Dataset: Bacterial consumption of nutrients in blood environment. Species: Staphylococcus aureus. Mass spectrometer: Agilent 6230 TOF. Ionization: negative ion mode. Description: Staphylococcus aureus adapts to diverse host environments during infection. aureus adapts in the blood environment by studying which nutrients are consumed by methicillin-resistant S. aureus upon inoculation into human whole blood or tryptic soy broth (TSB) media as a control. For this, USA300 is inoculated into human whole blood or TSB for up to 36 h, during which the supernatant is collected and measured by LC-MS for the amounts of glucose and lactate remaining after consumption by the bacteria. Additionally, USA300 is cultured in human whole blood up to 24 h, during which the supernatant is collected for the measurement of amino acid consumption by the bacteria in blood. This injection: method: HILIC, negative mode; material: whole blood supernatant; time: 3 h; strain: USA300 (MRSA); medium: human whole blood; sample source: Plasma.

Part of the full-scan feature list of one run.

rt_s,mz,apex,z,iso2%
318,813.470,5.4e4,1,-
318,222.954,5.0e4,-,-
318,261.121,4.9e4,-,-
318,374.205,4.2e4,-,-
318,220.958,4.0e4,-,-
318,202.019,3.9e4,-,-
319,142.981,5.4e5,1,-
319,226.044,3.6e5,-,-
319,186.037,2.6e5,-,-
319,254.025,2.6e5,-,-
319,172.022,1.6e5,-,-
319,240.009,1.1e5,-,-
319,159.074,6.7e4,-,-
319,314.169,5.0e4,-,-
319,145.054,4.8e4,-,-
319,130.086,4.0e4,-,-
319,482.297,3.9e4,-,-
319,545.281,3.9e4,1,-
320,505.331,1.6e5,1,9
320,237.087,8.3e4,-,-
320,223.043,7.7e4,-,-
320,112.042,7.3e4,-,-
320,116.071,6.8e4,-,-
320,129.975,6.0e4,-,-
320,252.046,5.8e4,-,-
320,155.056,4.7e4,-,-
320,745.483,4.7e4,1,-
320,134.046,4.1e4,-,-
321,180.971,4.1e5,1,-
321,459.325,1.4e5,1,12
321,184.059,4.6e4,-,-
321,248.039,4.5e4,-,-
322,119.035,1.6e5,-,-
327,132.921,5.7e4,1,-
329,316.946,1.3e5,-,-
330,656.883,1.4e5,-,-
331,384.933,1.8e5,-,-
331,452.921,1.3e5,-,-
331,928.833,5.5e4,1,-
332,588.896,1.5e5,-,-
335,792.858,9.3e4,-,-
336,724.871,1.1e5,-,-
337,996.820,4.4e4,-,-
345,860.845,6.8e4,-,-
386,723.501,1.4e5,1,14
386,791.488,7.4e4,1,13
397,520.908,1.6e5,-,-
417,604.870,5.7e4,1,-
418,723.501,1.6e5,1,13
418,672.857,5.1e4,-,-
419,791.488,9.6e4,1,13
420,740.845,4.6e4,1,-
437,536.882,5.5e4,-,-
441,468.895,5.1e4,-,-
461,688.831,4.0e4,-,-
483,620.844,4.0e4,-,-
486,400.907,5.5e4,-,-
488,552.856,3.9e4,-,-
498,699.476,6.5e4,-,-
498,332.920,5.8e4,-,-
501,484.869,4.0e4,-,-
504,700.480,3.8e4,-,-
538,348.894,4.5e4,-,-
552,949.668,5.7e4,1,23
555,128.958,3.3e5,-,-
555,364.868,4.6e4,-,-
556,280.907,5.6e4,-,-
556,212.920,5.5e4,-,-
559,302.998,4.0e4,-,-
560,301.000,8.3e4,-,-
566,196.945,1.3e5,-,-
568,233.097,5.3e4,1,-
602,459.325,1.4e5,-,-
606,460.329,5.4e4,-,-
613,330.077,4.1e4,1,-
614,573.318,1.0e5,1,-
618,321.081,4.7e4,-,-
622,98.971,8.3e4,-,-
622,100.967,5.7e4,-,-
629,144.976,2.7e5,-,-
635,233.097,9.6e4,1,-
635,296.099,4.7e4,-,-
636,347.096,5.0e5,1,2
636,279.108,1.9e5,1,3
639,337.076,5.3e4,1,-
652,264.933,1.2e5,-,-
653,364.086,7.0e4,1,-
659,302.099,7.6e4,1,-
660,378.102,4.8e4,-,-
661,216.933,1.0e5,-,-
663,330.077,1.2e5,1,-
663,218.935,8.2e4,-,-
663,126.986,7.0e4,-,-
664,262.089,4.0e4,1,-
674,302.100,8.5e4,1,-
677,134.864,5.5e4,-,-
677,132.867,5.4e4,-,-
679,180.972,6.6e5,-,-
683,86.987,3.8e4,-,-
685,102.956,7.1e4,-,-
685,316.946,4.4e4,-,-
691,223.049,5.5e4,1,-
691,306.010,5.1e4,-,-
698,268.054,3.8e5,1,3
699,154.061,1.3e6,1,1
699,290.036,6.8e5,1,2
699,222.048,4.2e5,-,-
699,331.113,3.1e5,1,-
699,239.039,1.5e5,1,-
699,308.133,1.4e5,-,-
699,309.130,1.3e5,1,-
699,252.044,4.4e4,1,47
703,199.069,4.8e4,-,-
704,322.148,4.8e4,1,-
705,267.056,2.1e5,-,-
706,119.035,4.7e5,-,-
706,299.168,1.3e5,1,-
706,216.058,5.4e4,-,-
708,281.072,6.7e5,1,-
708,307.150,1.2e5,-,-
709,213.084,1.1e5,-,-
710,173.103,1.6e5,1,-
710,241.090,1.2e5,1,-
710,309.078,6.3e4,1,-
710,287.096,4.5e4,1,-
714,313.184,2.2e5,1,-
714,230.075,2.1e5,-,-
715,248.960,1.0e6,1,-
715,212.964,2.0e5,-,-
715,145.097,8.5e4,1,-
715,291.202,4.3e4,1,-
716,204.966,6.8e4,-,-
717,270.955,5.5e4,1,104
718,233.028,6.9e5,1,1
718,140.985,1.3e5,1,-
718,254.960,7.0e4,-,-
719,142.981,3.9e5,1,-
719,208.972,9.9e4,-,-
720,210.968,6.0e5,1,-
720,80.975,3.6e5,1,-
720,311.167,4.5e4,1,-
720,182.030,4.0e4,-,-
721,61.989,6.1e5,-,-
721,197.962,3.7e5,1,1
721,129.975,1.6e5,-,-
721,146.967,1.3e5,-,-
721,132.867,7.1e4,-,-
721,134.865,7.0e4,-,-
721,132.952,4.6e4,-,-
721,159.977,3.9e4,-,-
722,982.989,1.4e5,1,5
722,170.943,6.4e4,-,-
722,119.946,3.8e4,-,-
726,160.841,1.1e5,1,92
728,158.978,1.4e5,-,-
731,418.892,4.4e4,1,23
732,288.935,9.7e4,1,-
736,168.835,2.3e5,-,-
737,170.832,3.4e5,-,-
737,172.830,2.8e5,-,-
737,174.827,1.3e5,-,-
742,304.912,1.5e5,-,-
743,434.870,6.9e4,1,11
744,178.863,1.8e5,-,-
745,180.861,2.1e5,1,69
745,136.871,9.7e4,1,63
745,134.873,8.2e4,-,-
745,184.856,6.1e4,-,-
752,372.900,4.0e4,-,-
754,174.955,4.3e5,-,-
756,178.973,5.6e4,-,-
757,206.967,6.4e4,-,-
759,232.950,5.7e4,-,-
764,180.972,4.9e5,1,2
767,154.973,4.3e5,-,-
767,230.955,3.4e5,1,-
767,204.957,1.6e5,-,-
767,152.977,8.1e4,-,-
768,214.960,2.8e5,1,13
768,282.936,7.9e4,-,-
769,188.960,1.4e5,-,-
769,128.973,7.2e4,-,-
769,256.947,7.2e4,1,-
769,290.941,6.1e4,-,-
769,240.954,5.2e4,1,-
770,264.942,2.2e5,1,35
771,254.940,3.8e4,-,-
773,280.937,1.0e5,1,-
778,162.838,4.7e4,-,-
780,238.943,6.8e4,-,-
780,160.841,5.1e4,-,-
781,222.951,5.3e4,-,-
783,274.946,4.4e4,1,27
784,298.936,5.1e4,-,-
795,155.007,6.6e4,-,-
804,210.968,1.5e5,1,14
863,182.030,4.1e4,-,-
965,155.008,3.9e4,-,-
967,96.961,1.2e5,-,-
982,155.004,3.8e4,-,-
